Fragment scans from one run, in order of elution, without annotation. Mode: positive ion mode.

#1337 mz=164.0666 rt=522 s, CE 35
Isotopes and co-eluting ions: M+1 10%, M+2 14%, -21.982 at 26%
124.087 689
120.081 928
73.065 1000
52.987 247

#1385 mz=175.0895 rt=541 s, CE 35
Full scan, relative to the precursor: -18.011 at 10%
159.076 1000
136.926 398
118.087 477
113.072 463
70.950 328
62.036 359

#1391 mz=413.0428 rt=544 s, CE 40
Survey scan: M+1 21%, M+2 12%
315.066 1000
289.087 370
287.072 129
271.077 260
261.093 145
255.046 284
229.067 271
227.087 198
201.108 109
185.077 139

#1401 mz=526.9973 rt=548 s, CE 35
349.055 90
331.044 1000
305.065 719
287.054 909
269.044 142
261.075 192
243.065 402
231.066 33
225.054 187
217.085 37

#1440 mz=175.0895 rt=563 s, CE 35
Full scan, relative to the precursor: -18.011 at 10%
159.077 1000
131.036 883
113.072 829
59.045 530

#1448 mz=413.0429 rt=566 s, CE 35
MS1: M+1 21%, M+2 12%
315.067 1000
297.057 54
289.087 191
287.072 71
273.057 50
271.077 135
261.093 47
255.046 120
229.067 82
227.087 59

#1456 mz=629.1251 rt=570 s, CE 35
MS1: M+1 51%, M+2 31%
629.125 205
514.100 162
456.094 81
424.105 48
412.104 52
315.067 1000
289.087 68
271.077 56
255.045 45
160.060 48

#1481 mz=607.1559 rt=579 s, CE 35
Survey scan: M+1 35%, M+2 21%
315.066 1000
297.056 38
289.087 97
287.072 31
273.056 21
271.077 83
255.046 77
229.066 39
227.087 27
160.060 52

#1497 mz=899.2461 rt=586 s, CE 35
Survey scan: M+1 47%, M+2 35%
315.066 1000
293.097 19
289.087 31
271.077 33
255.046 18
160.060 34

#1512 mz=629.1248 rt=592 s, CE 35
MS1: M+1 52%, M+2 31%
629.126 216
514.101 186
456.092 66
337.048 211
315.066 1000
289.089 70
271.078 69
255.045 65
160.060 294
132.065 96

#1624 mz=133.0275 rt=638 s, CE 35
116.071 865
115.087 189
88.022 648
70.066 1000

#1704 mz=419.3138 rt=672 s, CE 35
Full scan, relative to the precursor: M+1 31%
149.023 1000
85.102 440
71.086 614
57.071 164

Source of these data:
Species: Mus musculus
MS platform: Thermo Q Exactive Orbitrap
Preparation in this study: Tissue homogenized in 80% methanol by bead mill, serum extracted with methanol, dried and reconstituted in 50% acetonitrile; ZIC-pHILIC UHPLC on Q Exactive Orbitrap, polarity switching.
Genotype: Akita diabetic dam
Material: maternal serum
Treatment: 13C-glucose infusion of dam for 3 hours
Time: embryonic day 15
Health: diabetic pregnancy (hyperglycemic)
Study: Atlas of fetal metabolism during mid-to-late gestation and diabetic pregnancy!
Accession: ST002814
